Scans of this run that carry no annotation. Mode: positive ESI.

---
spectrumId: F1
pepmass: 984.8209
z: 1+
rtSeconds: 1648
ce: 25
moz: [129.9846, 145.8186, 265.1763, 291.2329, 403.4688, 430.4254, 468.2409, 568.1017, 589.4874, 618.2845, 651.3990, 832.4980, 833.0708, 882.5336]
rel: [5234, 5435, 5542, 10000, 5503, 6357, 5845, 5747, 6050, 5942, 6079, 5483, 5415, 5571]

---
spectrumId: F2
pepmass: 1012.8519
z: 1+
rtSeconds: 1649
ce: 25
moz: [101.0956, 149.0220, 204.8844, 230.1080, 231.1002, 234.9754, 291.2316, 331.1895, 532.6007, 695.0529, 821.6225, 849.2103, 929.7164, 965.7303]
rel: [3540, 1948, 1794, 1655, 1682, 1844, 10000, 2864, 1847, 1837, 1742, 2263, 1927, 5054]

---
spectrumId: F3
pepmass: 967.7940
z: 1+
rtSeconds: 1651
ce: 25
moz: [291.2310, 319.2615, 347.2568, 655.4899, 659.5585, 967.7930]
rel: [10000, 372, 1909, 1776, 3787, 1913]

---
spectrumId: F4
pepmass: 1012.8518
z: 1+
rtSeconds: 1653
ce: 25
moz: [137.0333, 148.8196, 241.2006, 291.2310, 331.1853, 408.4272, 456.8316, 484.9601, 497.2075, 589.9482, 604.7421, 663.5728, 713.0493, 741.0447]
rel: [2688, 2502, 3247, 10000, 3179, 2654, 3071, 2546, 3518, 2610, 2448, 2688, 2966, 2751]

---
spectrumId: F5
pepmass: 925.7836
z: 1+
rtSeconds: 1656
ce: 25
moz: [102.8644, 109.1003, 277.2507, 289.2150, 291.2307, 341.3058, 345.2401, 347.2563, 617.5474, 619.5649, 629.5096, 631.5266, 641.5098, 925.7819]
rel: [482, 348, 1163, 2032, 5879, 310, 432, 1321, 3652, 738, 361, 2410, 3677, 10000]

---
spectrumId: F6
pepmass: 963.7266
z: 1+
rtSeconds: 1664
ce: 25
moz: [107.1380, 113.9226, 132.0678, 179.1782, 285.2375, 291.2310, 347.2571, 655.4891, 744.7083, 871.3026, 910.0897, 961.6142, 961.7928]
rel: [346, 347, 433, 359, 336, 10000, 1157, 3154, 339, 395, 440, 363, 1710]

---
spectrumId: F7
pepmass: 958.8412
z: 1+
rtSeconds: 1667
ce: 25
moz: [188.0751, 197.9120, 291.2309, 309.1783, 347.2577, 387.7009, 409.8917, 459.4671, 605.5470, 629.5076, 631.5306, 913.7852, 933.7831]
rel: [1318, 1157, 10000, 1442, 3096, 1273, 1448, 1324, 6255, 5459, 3804, 8779, 1240]

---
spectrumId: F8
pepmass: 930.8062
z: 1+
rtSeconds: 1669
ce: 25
moz: [284.7691, 291.2297, 330.9574, 333.0747, 334.0763, 413.4633, 450.7545, 530.4214, 585.5057, 878.9203, 910.2252, 911.2393, 928.8007]
rel: [2053, 4543, 2849, 10000, 4270, 2123, 2561, 2460, 2473, 2417, 8081, 3333, 5776]

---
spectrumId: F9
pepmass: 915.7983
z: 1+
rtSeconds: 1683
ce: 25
moz: [291.2308, 292.2329, 329.2477, 347.2563, 605.5486, 606.5533, 607.5627, 629.5104, 630.5097, 631.5272, 632.5284, 771.9000, 913.7736, 915.7954]
rel: [10000, 699, 411, 2384, 2803, 1096, 4175, 1963, 771, 6895, 883, 393, 773, 2352]

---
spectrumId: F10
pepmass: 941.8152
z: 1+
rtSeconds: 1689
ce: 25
moz: [117.8596, 176.8551, 199.8049, 265.2511, 291.2309, 292.2322, 347.2567, 547.1017, 590.5369, 629.5117, 633.5792, 659.5574, 863.1702, 941.8092]
rel: [586, 674, 619, 787, 10000, 831, 2208, 606, 634, 2874, 4604, 2262, 640, 2556]

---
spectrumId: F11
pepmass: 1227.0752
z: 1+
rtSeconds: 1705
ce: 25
moz: [183.1173, 227.1305, 302.1983, 305.2457, 340.9913, 456.7833, 506.8384, 519.1863, 1016.7051, 1114.3322, 1127.5334, 1129.9304, 1146.5996, 1211.8516]
rel: [4656, 4211, 4395, 3921, 4382, 4309, 4651, 3916, 4841, 3982, 5601, 10000, 4849, 4089]

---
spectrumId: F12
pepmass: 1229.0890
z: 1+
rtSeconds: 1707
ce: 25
moz: [109.1001, 121.1004, 123.1155, 135.1162, 149.1315, 151.0656, 227.9693, 256.2531, 284.2739, 384.0868, 664.8209, 982.4436, 1116.9855, 1129.8979]
rel: [9595, 8203, 6411, 8901, 10000, 5005, 5605, 5386, 5244, 5566, 7388, 5649, 6128, 7046]

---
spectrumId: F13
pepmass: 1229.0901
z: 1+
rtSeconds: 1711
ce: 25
moz: [135.1164, 154.9957, 287.0622, 288.1645, 332.0403, 445.9736, 505.3273, 814.9924, 826.7707, 1010.7408, 1106.6742, 1129.9385, 1146.6053, 1171.1256]
rel: [6821, 6753, 6401, 7402, 6904, 6387, 5566, 6475, 5762, 7241, 7778, 10000, 6069, 6172]

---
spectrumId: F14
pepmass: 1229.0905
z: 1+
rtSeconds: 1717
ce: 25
moz: [123.8572, 141.9704, 200.1753, 267.0428, 330.7206, 333.9388, 368.0799, 551.9664, 1102.6711, 1106.6273, 1129.8971, 1161.4597, 1183.7944, 1186.3815]
rel: [5552, 5366, 5273, 6328, 5171, 5815, 6123, 5234, 5400, 6357, 10000, 6187, 5469, 5923]

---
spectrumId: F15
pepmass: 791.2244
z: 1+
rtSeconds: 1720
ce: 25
moz: [121.0278, 205.7759, 213.0538, 214.0573, 216.7909, 227.1507, 227.8866, 505.8108, 697.1794, 773.2167, 789.2117, 791.2245]
rel: [10000, 524, 6284, 782, 515, 598, 656, 569, 2092, 763, 3269, 9990]

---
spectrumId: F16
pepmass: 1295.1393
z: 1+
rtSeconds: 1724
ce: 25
moz: [138.1609, 198.1886, 253.1825, 306.2295, 398.4420, 525.7267, 570.0560, 574.5255, 781.1705, 1106.6486, 1129.9161, 1132.0769, 1136.4768]
rel: [5269, 5845, 6929, 6880, 6377, 7397, 5327, 6167, 7114, 10000, 9648, 5586, 6323]

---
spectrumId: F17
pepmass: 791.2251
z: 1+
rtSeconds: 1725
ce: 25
moz: [115.9671, 121.0278, 149.9437, 165.8813, 213.0540, 376.3637, 409.1041, 423.7029, 434.9745, 471.5269, 530.3982, 697.1812, 789.2053, 791.2238]
rel: [519, 9038, 533, 558, 7075, 600, 991, 536, 573, 647, 569, 2174, 2917, 10000]

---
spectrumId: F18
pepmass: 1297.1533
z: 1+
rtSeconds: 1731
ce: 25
moz: [105.0698, 107.0856, 109.1004, 121.1002, 123.1157, 135.1162, 149.1317, 239.0950, 533.1804, 697.7566, 823.1741, 991.0966, 1129.9196, 1239.8694]
rel: [6099, 4971, 8037, 6924, 6733, 7573, 10000, 5303, 4465, 4268, 4336, 4431, 6963, 4575]

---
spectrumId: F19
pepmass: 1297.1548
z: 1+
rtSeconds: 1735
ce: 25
moz: [109.1006, 123.1164, 169.8880, 207.0278, 256.9180, 329.3103, 345.3989, 478.0867, 479.9712, 545.3682, 1129.8844, 1163.2103, 1181.1067, 1262.3230]
rel: [9434, 8618, 4558, 4658, 5269, 4856, 5010, 4578, 5117, 4822, 10000, 5068, 6021, 5439]

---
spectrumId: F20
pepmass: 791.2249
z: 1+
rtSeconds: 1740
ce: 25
moz: [112.0176, 121.0278, 213.0537, 214.0559, 332.3930, 388.8994, 409.1044, 434.1838, 493.4028, 505.7017, 614.3661, 697.1810, 789.2078, 791.2251]
rel: [585, 8281, 6016, 595, 536, 554, 643, 549, 542, 629, 575, 1561, 3521, 10000]

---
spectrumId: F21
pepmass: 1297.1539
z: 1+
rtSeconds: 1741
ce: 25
moz: [116.9006, 118.0930, 146.8433, 203.1025, 279.0840, 404.0093, 428.1829, 509.9407, 598.2316, 707.2805, 1129.8943, 1211.3025]
rel: [4727, 4268, 4587, 4839, 4641, 4604, 5083, 4458, 4209, 5054, 10000, 4580]

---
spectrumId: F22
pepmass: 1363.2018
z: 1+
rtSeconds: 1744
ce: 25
moz: [107.0856, 112.8650, 118.8980, 140.1048, 149.1313, 162.8058, 203.1756, 420.9507, 611.4344, 876.5969, 990.9083, 1094.4290, 1106.6615, 1129.8998]
rel: [8096, 6304, 5366, 5864, 8550, 6265, 6509, 5796, 5874, 6816, 7129, 5854, 7236, 10000]

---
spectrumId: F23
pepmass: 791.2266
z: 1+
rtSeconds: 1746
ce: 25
moz: [121.0278, 145.9162, 213.0536, 267.9126, 403.3750, 409.1031, 511.7158, 528.5911, 618.1741, 621.6767, 697.1849, 712.4138, 789.2115, 791.2250]
rel: [9380, 610, 7295, 534, 566, 1207, 529, 588, 522, 536, 1630, 526, 4211, 10000]

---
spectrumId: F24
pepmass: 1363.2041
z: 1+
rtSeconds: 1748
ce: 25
moz: [105.9610, 121.1000, 149.1317, 255.3004, 694.1385, 712.4906, 744.5009, 744.5490, 802.1932, 919.5016, 1060.2111, 1129.8738, 1146.6166, 1338.0063]
rel: [4978, 7939, 9111, 4941, 5420, 5874, 5093, 5234, 5513, 5859, 5562, 10000, 5166, 6875]

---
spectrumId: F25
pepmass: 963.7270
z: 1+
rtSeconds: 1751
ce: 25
moz: [210.0971, 218.9083, 291.2307, 304.3124, 347.2569, 360.6645, 375.2534, 428.0923, 510.3658, 602.6782, 609.5145, 615.4995, 636.3840, 655.4899]
rel: [755, 715, 10000, 813, 1760, 756, 777, 915, 864, 762, 893, 726, 863, 2988]

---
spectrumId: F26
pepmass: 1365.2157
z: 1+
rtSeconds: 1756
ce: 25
moz: [108.9477, 109.1009, 121.1009, 124.0741, 135.1158, 149.1320, 177.1623, 417.1713, 693.8140, 996.0976, 1068.0280, 1106.6912, 1129.9293, 1331.1398]
rel: [3047, 4705, 5278, 3137, 4119, 10000, 3186, 2864, 2917, 2966, 2849, 3264, 4436, 2913]

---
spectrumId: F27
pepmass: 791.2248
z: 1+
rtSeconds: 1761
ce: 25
moz: [103.9909, 109.8970, 112.0989, 121.0277, 197.8443, 210.8306, 213.0538, 374.7387, 452.9299, 671.1978, 697.1846, 773.2026, 789.2070, 791.2245]
rel: [527, 506, 508, 8306, 539, 488, 5020, 526, 533, 608, 1409, 682, 2891, 10000]

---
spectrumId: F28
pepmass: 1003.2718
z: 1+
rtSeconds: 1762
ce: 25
moz: [100.0241, 121.0276, 140.0376, 152.9821, 293.9235, 295.1232, 357.0619, 377.2695, 409.1048, 476.2809, 724.8552, 895.5683, 985.2598]
rel: [605, 3057, 605, 596, 560, 529, 561, 656, 4033, 519, 754, 604, 10000]

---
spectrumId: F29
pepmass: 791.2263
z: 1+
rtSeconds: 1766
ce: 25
moz: [121.0277, 129.8920, 153.8089, 197.0586, 207.1715, 213.0533, 214.0590, 308.8459, 409.1053, 642.9144, 663.9927, 697.1739, 789.2106, 791.2230]
rel: [8569, 573, 622, 865, 631, 5962, 843, 584, 720, 534, 557, 1458, 3481, 10000]

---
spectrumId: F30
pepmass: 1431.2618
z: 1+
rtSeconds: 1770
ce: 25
moz: [147.8493, 168.0648, 192.0858, 219.7520, 432.3032, 473.0649, 493.1172, 803.6065, 1050.8035, 1129.9407, 1260.2002]
rel: [6270, 5527, 5151, 5654, 6548, 7231, 5698, 5728, 5776, 10000, 6660]

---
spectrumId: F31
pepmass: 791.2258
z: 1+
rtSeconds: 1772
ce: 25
moz: [111.8984, 121.0277, 151.9572, 197.0621, 207.9216, 210.1950, 213.0538, 236.0896, 284.6868, 341.0462, 697.1925, 752.4082, 789.2087, 791.2222]
rel: [634, 9028, 477, 791, 670, 452, 7178, 495, 656, 546, 1536, 648, 3381, 10000]

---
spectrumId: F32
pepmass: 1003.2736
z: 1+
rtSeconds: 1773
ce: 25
moz: [121.0277, 124.1308, 129.1706, 184.9862, 210.9900, 211.8314, 246.0831, 409.1031, 469.1693, 517.5103, 781.6251, 985.2613]
rel: [3879, 591, 607, 701, 574, 737, 565, 3457, 1604, 598, 581, 10000]

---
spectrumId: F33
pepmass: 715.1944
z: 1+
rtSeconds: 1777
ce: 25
moz: [102.1324, 121.0279, 186.1596, 289.1558, 308.9042, 362.9625, 409.1075, 521.0317, 629.4145, 697.1829, 713.2210]
rel: [630, 8140, 638, 648, 650, 688, 797, 670, 644, 10000, 1390]

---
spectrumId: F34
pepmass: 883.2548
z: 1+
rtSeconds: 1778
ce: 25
moz: [121.0276, 152.0141, 213.0536, 219.8404, 242.8038, 332.1092, 374.9448, 567.6983, 689.4277, 697.1817, 708.4302, 742.0747, 789.2068, 883.2477]
rel: [8364, 837, 7759, 815, 796, 1153, 960, 905, 948, 3740, 860, 911, 1116, 10000]

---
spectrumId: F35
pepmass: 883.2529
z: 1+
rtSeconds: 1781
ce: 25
moz: [121.0276, 213.0533, 233.7695, 250.1923, 443.8738, 447.0750, 570.9442, 697.1767, 883.2473]
rel: [7510, 8145, 801, 805, 889, 836, 1064, 2277, 10000]

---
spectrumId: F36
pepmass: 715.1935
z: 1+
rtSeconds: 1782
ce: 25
moz: [121.0280, 145.0909, 214.9697, 242.0738, 263.8138, 365.7934, 372.2296, 373.1984, 401.7150, 404.8821, 678.2888, 681.7528, 697.1828, 713.2205]
rel: [8804, 809, 644, 726, 781, 650, 657, 646, 672, 643, 824, 686, 10000, 1469]

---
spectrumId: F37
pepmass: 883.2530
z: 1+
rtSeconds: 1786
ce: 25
moz: [121.0277, 146.8859, 146.9648, 198.1183, 203.2468, 213.0535, 274.2706, 287.0482, 327.3659, 388.7325, 492.5220, 697.1796, 883.2498]
rel: [7959, 1016, 1049, 1091, 925, 8398, 880, 1059, 888, 1166, 1011, 3911, 10000]

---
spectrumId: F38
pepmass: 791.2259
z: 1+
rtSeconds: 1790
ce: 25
moz: [102.0103, 121.0277, 183.9281, 213.0534, 377.8375, 624.1730, 697.1810, 789.2089, 791.2208]
rel: [515, 9116, 513, 5718, 606, 645, 1935, 4482, 10000]

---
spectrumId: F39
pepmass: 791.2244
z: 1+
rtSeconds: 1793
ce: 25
moz: [121.0277, 121.9076, 144.8848, 197.0588, 213.0537, 492.7129, 496.0134, 697.1848, 737.5175, 789.2079, 791.2244]
rel: [8306, 567, 477, 591, 5952, 529, 541, 1216, 591, 3337, 10000]

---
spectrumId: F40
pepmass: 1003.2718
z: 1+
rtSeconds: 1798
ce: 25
moz: [120.9196, 121.0277, 146.8289, 320.2672, 383.7797, 409.1073, 427.1194, 469.1611, 539.5892, 728.6366, 824.9089, 853.6569, 985.2598, 986.2785]
rel: [826, 3054, 829, 728, 778, 4409, 770, 1741, 801, 729, 875, 746, 10000, 946]

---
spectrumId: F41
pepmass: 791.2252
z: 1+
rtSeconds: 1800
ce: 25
moz: [111.9166, 113.8885, 121.0278, 213.0535, 299.1064, 308.1013, 384.9696, 404.9211, 409.1043, 468.4248, 487.3618, 697.1882, 789.2081, 791.2239]
rel: [600, 682, 9692, 7573, 694, 751, 626, 644, 854, 616, 610, 1837, 2947, 10000]

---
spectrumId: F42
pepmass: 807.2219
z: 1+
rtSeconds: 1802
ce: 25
moz: [145.9102, 213.0542, 302.9211, 326.8778, 427.1680, 510.9821, 591.2980, 644.1686, 722.7875, 789.2084]
rel: [953, 10000, 753, 700, 806, 803, 819, 937, 666, 9604]

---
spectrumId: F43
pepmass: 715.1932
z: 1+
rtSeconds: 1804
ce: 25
moz: [121.0279, 131.0783, 157.0388, 237.1732, 244.9847, 265.7034, 333.1989, 366.0582, 370.0652, 637.4062, 697.1827]
rel: [8701, 667, 536, 635, 687, 726, 612, 634, 639, 685, 10000]

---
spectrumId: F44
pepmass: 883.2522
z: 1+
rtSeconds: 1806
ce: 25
moz: [121.0277, 153.8816, 213.0536, 363.2781, 583.3409, 697.1798, 698.1860, 789.2031, 864.6555, 883.2505]
rel: [7896, 762, 7837, 768, 916, 3694, 1047, 1142, 884, 10000]

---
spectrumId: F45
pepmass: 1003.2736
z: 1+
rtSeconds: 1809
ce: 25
moz: [121.0278, 175.8712, 227.1587, 233.0602, 322.7159, 326.8651, 378.0703, 409.1053, 469.1607, 626.2936, 730.3928, 954.1217, 985.2585, 986.2830]
rel: [3242, 685, 674, 609, 623, 582, 634, 4126, 937, 579, 615, 645, 10000, 869]

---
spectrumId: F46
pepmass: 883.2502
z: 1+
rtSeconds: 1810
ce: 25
moz: [105.0737, 121.0277, 175.9700, 178.1885, 213.0538, 234.1692, 264.8378, 280.9571, 302.9273, 402.6746, 438.8046, 697.1813, 883.2472]
rel: [826, 8325, 911, 894, 7754, 800, 773, 878, 800, 826, 1030, 3174, 10000]

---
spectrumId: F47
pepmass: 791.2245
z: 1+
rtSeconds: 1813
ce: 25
moz: [121.0276, 197.0591, 213.0537, 529.3135, 635.4201, 697.1780, 789.2092, 791.2231]
rel: [7524, 576, 4600, 648, 535, 1270, 3215, 10000]

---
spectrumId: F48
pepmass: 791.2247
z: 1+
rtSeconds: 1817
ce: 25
moz: [107.0124, 121.0277, 123.9958, 127.0903, 171.1441, 197.0575, 213.0536, 297.3211, 393.7256, 409.1030, 697.1864, 711.0092, 789.2092, 791.2229]
rel: [443, 8838, 521, 609, 474, 763, 6284, 652, 511, 845, 1111, 549, 3489, 10000]

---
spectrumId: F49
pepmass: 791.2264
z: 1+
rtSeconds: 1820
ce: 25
moz: [121.0276, 127.1249, 152.8996, 160.1907, 208.8288, 211.1517, 213.0534, 334.9345, 386.3370, 409.1085, 697.1776, 727.7557, 789.2094, 791.2234]
rel: [8965, 552, 582, 563, 631, 573, 6230, 565, 604, 920, 1364, 626, 3381, 10000]

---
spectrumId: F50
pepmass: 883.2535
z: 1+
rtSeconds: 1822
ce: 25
moz: [121.0277, 136.8249, 160.0720, 169.1797, 213.0536, 308.7386, 320.3293, 399.6623, 542.1053, 596.0479, 697.1844, 703.7571, 789.2045, 883.2502]
rel: [10000, 1181, 1001, 1130, 9312, 1009, 966, 1077, 963, 1067, 3096, 1101, 1240, 9585]

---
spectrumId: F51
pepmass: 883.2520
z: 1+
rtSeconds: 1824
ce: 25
moz: [121.0277, 136.8201, 169.1692, 213.0535, 255.2552, 378.8076, 482.4406, 513.6247, 697.1761, 763.6154, 883.2477]
rel: [10000, 917, 975, 8179, 964, 1080, 1078, 998, 4478, 1096, 8228]

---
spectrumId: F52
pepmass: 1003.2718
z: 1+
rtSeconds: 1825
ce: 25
moz: [106.1282, 121.0277, 159.1958, 221.7443, 358.9613, 395.8602, 409.1047, 433.4583, 469.1685, 491.8985, 566.6122, 598.1241, 908.7220, 985.2607]
rel: [782, 3225, 822, 945, 882, 862, 5078, 873, 1355, 799, 870, 820, 804, 10000]

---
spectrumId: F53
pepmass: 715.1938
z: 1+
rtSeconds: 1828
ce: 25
moz: [121.0279, 181.1178, 289.3318, 390.4463, 450.4560, 654.6473, 657.7107, 671.4520, 693.6163, 697.1837, 713.2233]
rel: [8911, 789, 790, 649, 692, 662, 746, 821, 827, 10000, 932]

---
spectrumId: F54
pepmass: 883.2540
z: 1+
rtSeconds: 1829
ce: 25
moz: [108.8801, 121.0277, 124.9317, 175.2249, 213.0534, 537.4958, 559.0221, 559.1268, 581.0728, 697.1776, 768.0981, 788.7383, 883.2484]
rel: [849, 8848, 1107, 919, 8018, 1069, 1059, 1082, 1049, 4067, 1042, 972, 10000]

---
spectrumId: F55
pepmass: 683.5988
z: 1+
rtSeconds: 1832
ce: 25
moz: [115.0211, 134.1109, 143.0157, 152.9226, 161.0270, 197.0522, 203.0730, 244.1635, 299.2008, 316.1871, 413.3070, 564.8251, 583.9822, 643.2910]
rel: [1278, 416, 10000, 447, 1124, 435, 2009, 484, 446, 504, 3020, 470, 557, 587]

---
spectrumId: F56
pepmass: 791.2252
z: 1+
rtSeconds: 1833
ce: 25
moz: [121.0277, 143.0651, 197.0593, 213.0538, 354.1695, 383.1487, 409.1021, 473.5476, 560.5779, 697.1790, 780.9848, 789.2056, 791.2238]
rel: [9443, 595, 740, 7349, 676, 688, 917, 695, 635, 1494, 629, 3889, 10000]

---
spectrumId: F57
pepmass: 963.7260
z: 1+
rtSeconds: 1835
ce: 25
moz: [132.8924, 226.2851, 240.1824, 253.2534, 262.0681, 280.9088, 291.2309, 424.6567, 439.1458, 530.6865, 574.7923, 613.4615, 655.4933, 963.7181]
rel: [1383, 1235, 1307, 1276, 1300, 1388, 10000, 1283, 1375, 1218, 1225, 1475, 4302, 2549]

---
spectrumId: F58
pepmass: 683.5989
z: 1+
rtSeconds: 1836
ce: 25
moz: [107.9423, 115.0211, 131.1634, 143.0158, 161.0264, 203.0732, 275.8474, 280.7694, 312.9466, 353.7299, 413.3099, 499.6839, 558.7913, 656.9606]
rel: [596, 1276, 542, 10000, 1993, 2277, 524, 562, 546, 546, 3386, 589, 578, 527]

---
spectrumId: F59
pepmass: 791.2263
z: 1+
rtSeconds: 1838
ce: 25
moz: [121.0276, 127.8257, 156.9760, 213.0536, 305.3599, 669.4869, 671.6534, 789.2038, 791.2230]
rel: [7290, 581, 516, 5615, 676, 848, 641, 3188, 10000]

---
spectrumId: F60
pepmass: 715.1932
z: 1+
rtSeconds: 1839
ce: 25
moz: [121.0282, 150.1573, 317.6986, 360.3738, 435.6832, 449.6831, 457.5240, 490.8299, 697.1824, 699.3646]
rel: [9028, 811, 931, 785, 910, 854, 829, 845, 10000, 874]

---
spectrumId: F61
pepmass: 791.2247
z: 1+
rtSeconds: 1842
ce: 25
moz: [114.0752, 121.0277, 158.0855, 195.9984, 213.0540, 229.9478, 300.8448, 353.8729, 358.2912, 664.9076, 694.6723, 697.1813, 789.2049, 791.2233]
rel: [765, 9077, 707, 820, 6011, 717, 831, 1094, 840, 814, 819, 1495, 3157, 10000]

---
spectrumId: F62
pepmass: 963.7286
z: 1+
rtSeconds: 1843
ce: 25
moz: [102.1272, 210.9085, 282.9498, 291.2311, 347.2605, 382.3819, 385.2939, 494.1478, 579.3834, 655.4880, 788.2560, 963.7195]
rel: [956, 1154, 1088, 10000, 1699, 1085, 1110, 1044, 872, 6636, 988, 5488]

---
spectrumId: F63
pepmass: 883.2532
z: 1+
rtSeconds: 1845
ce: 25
moz: [112.0483, 121.0278, 150.9887, 205.1660, 213.0539, 284.2231, 294.1839, 343.3916, 370.4352, 427.3780, 697.1790, 751.2313, 805.8475, 883.2487]
rel: [1379, 10000, 1523, 1495, 7686, 1503, 1210, 1619, 1294, 1744, 3438, 1587, 1506, 8799]

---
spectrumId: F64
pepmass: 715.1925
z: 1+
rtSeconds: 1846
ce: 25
moz: [121.0280, 154.8454, 171.9191, 341.3602, 374.7150, 389.8728, 444.9701, 490.5015, 500.0751, 571.2107, 599.4853, 640.8885, 697.1804, 713.2277]
rel: [9443, 839, 1172, 1081, 917, 1044, 1076, 980, 1123, 1123, 972, 1068, 10000, 1102]

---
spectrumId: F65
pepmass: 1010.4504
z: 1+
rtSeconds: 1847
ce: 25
moz: [129.8474, 131.9373, 285.0813, 291.2311, 721.0321, 762.9663]
rel: [2971, 2664, 2883, 10000, 3264, 3152]

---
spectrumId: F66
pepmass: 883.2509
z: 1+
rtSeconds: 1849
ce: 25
moz: [121.0278, 128.9267, 133.8255, 155.9272, 213.0542, 269.1713, 361.1816, 424.3727, 455.9267, 478.0494, 697.1855, 753.7003, 779.1582, 883.2501]
rel: [8188, 1615, 1794, 1665, 6128, 1593, 1636, 1852, 2017, 1711, 3425, 1763, 1953, 10000]

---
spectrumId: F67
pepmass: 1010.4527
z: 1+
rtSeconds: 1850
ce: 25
moz: [149.0221, 172.0930, 291.2312, 331.1857, 425.9477, 458.5003, 494.4877, 651.8354, 798.2203, 812.1174]
rel: [4429, 2871, 10000, 3911, 2766, 3008, 3293, 3796, 3730, 3276]

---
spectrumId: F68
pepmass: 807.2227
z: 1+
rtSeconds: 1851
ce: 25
moz: [102.0674, 173.9153, 213.0535, 213.9837, 363.0327, 395.2411, 470.4189, 499.8116, 583.4262, 789.2065, 791.5574]
rel: [1729, 1451, 10000, 1794, 2097, 1980, 2035, 1761, 1991, 7368, 1957]

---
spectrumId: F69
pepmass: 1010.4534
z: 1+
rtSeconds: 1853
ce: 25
moz: [140.0503, 253.2062, 291.2317, 297.3148, 514.0410, 545.2465, 606.3325, 699.9898, 834.2158, 946.1778]
rel: [7349, 5435, 10000, 6152, 6323, 5728, 6099, 5566, 5693, 6377]

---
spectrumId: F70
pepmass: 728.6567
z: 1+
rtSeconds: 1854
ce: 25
moz: [103.9231, 113.1321, 118.1196, 167.1505, 197.8495, 532.2646, 692.9315]
rel: [8442, 9536, 7866, 8730, 8032, 8623, 10000]

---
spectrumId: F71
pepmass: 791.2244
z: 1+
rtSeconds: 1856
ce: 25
moz: [107.0732, 121.0277, 132.0145, 143.1391, 213.0528, 243.9072, 504.4844, 531.3347, 791.2258]
rel: [1462, 7856, 1324, 1298, 5503, 1321, 1506, 1278, 10000]

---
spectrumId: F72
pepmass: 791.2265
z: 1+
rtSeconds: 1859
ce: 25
moz: [101.0822, 111.8658, 121.0276, 150.0425, 161.1347, 213.0542, 257.9306, 310.1626, 332.4110, 372.7685, 620.4397, 789.1965, 791.2240]
rel: [1343, 1729, 8926, 1309, 1244, 5122, 1273, 1438, 1423, 1615, 1302, 2461, 10000]

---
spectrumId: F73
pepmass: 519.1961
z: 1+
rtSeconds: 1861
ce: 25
moz: [117.0770, 155.9212, 156.0945, 157.9502, 191.1575, 197.9036, 202.0634, 391.7053, 427.4011, 455.1913, 519.1978]
rel: [724, 781, 706, 671, 732, 774, 699, 886, 720, 857, 10000]

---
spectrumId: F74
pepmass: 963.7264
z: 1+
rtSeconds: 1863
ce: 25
moz: [262.9162, 291.2303, 321.6597, 325.0704, 422.1112, 458.1124, 524.1215, 570.7554, 655.4825, 734.8279]
rel: [1223, 10000, 1281, 1119, 1172, 1375, 1565, 1238, 1992, 1144]

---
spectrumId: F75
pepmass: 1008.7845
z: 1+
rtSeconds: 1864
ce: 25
moz: [147.0688, 156.9682, 181.8288, 258.9663, 328.2343, 483.0506, 563.5906, 578.9023, 641.3021, 926.5505, 999.5535]
rel: [8301, 9106, 8159, 7759, 8110, 7964, 8267, 7778, 10000, 9287, 8760]

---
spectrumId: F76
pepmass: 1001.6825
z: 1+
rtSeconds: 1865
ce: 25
moz: [101.9198, 109.8986, 137.9289, 255.0427, 255.3214, 262.2652, 359.9235, 384.9630, 407.8749, 563.9100, 738.1767, 762.3982, 858.2682, 1001.6861]
rel: [2002, 2128, 2355, 2478, 2390, 2339, 2915, 2089, 2288, 2313, 2539, 2223, 2250, 10000]

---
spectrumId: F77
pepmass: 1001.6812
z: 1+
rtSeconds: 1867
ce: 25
moz: [188.2376, 201.0577, 296.9008, 317.2927, 323.0126, 443.1295, 523.6285, 890.5146, 1001.6766]
rel: [1477, 1377, 1350, 1581, 1704, 1448, 1492, 1580, 10000]

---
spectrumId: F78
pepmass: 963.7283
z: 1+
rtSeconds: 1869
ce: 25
moz: [114.9653, 177.0365, 183.8610, 199.1842, 266.9816, 279.1847, 291.2305, 345.0047, 347.2544, 444.4393, 471.1031, 541.7469, 601.7264, 655.4890]
rel: [698, 872, 728, 701, 767, 779, 10000, 789, 1365, 773, 829, 726, 1014, 1604]

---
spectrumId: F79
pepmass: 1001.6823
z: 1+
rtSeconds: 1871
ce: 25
moz: [146.9015, 147.8749, 155.1035, 155.1096, 251.0756, 323.3485, 479.9318, 687.4799, 799.4715, 841.4377, 1001.6792]
rel: [4197, 4331, 3696, 3550, 4062, 3887, 4170, 4731, 4478, 5571, 10000]

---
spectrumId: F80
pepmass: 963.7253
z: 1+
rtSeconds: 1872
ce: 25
moz: [102.9522, 144.9019, 244.2327, 291.2308, 347.2566, 410.9059, 495.2469, 655.4909, 862.1629, 937.1909, 961.7462, 963.7257]
rel: [682, 646, 617, 10000, 1769, 676, 579, 4058, 567, 662, 836, 1339]

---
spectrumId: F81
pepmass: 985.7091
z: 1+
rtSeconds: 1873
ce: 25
moz: [104.1212, 117.9476, 138.9669, 221.0091, 328.3873, 335.6679, 362.4435, 380.1903, 514.0568, 586.8107, 645.4255, 652.8121, 917.9064, 985.7054]
rel: [750, 720, 785, 727, 823, 833, 717, 839, 762, 807, 928, 762, 746, 10000]

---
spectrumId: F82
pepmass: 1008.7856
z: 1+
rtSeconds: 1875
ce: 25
moz: [252.8106, 304.3026, 332.2712, 391.4611, 451.3158, 934.2571]
rel: [8804, 9814, 9375, 8579, 10000, 9946]

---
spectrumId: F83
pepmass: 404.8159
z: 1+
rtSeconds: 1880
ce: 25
moz: [105.1242, 131.7054, 145.5797, 152.6032, 176.6596, 265.0924, 268.2870, 328.4482]
rel: [8740, 7847, 9883, 7539, 9380, 9854, 9424, 10000]

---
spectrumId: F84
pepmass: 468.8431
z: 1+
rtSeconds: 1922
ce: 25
moz: [172.0806, 212.1285, 218.7668, 228.0725, 238.7439, 331.0610, 437.8257]
rel: [9595, 10000, 8882, 9009, 8853, 8965, 8291]

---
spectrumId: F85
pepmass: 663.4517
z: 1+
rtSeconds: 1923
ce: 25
moz: [111.1401, 184.0260, 197.9898, 212.2328, 236.7766, 270.8428, 283.7690, 284.3346, 312.7589, 324.0614, 332.3798, 391.6537]
rel: [7305, 8252, 9858, 7485, 8345, 9609, 10000, 9990, 8550, 9390, 7900, 9912]

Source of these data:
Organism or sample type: Hevea pauciflora
Mass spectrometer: Thermo LTQ XL
Study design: Latex lipidomes of six Hevea species and varieties were compared to find lipid differences that may underlie latex properties. H. brasiliensis was compared with related Hevea species, using three biological replicates per sample.
This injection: material: latex; method: positive mode, reversed phase C18; chromatography: Reversed phase; CERI L-column3 C18 Metal-Free column (100 x 2mm, 2µm); sample source: Latex; species: H. pauciflora
Study: Comprehensive lipidomic analysis of six Hevea species and varieties related to latex biosynthesis
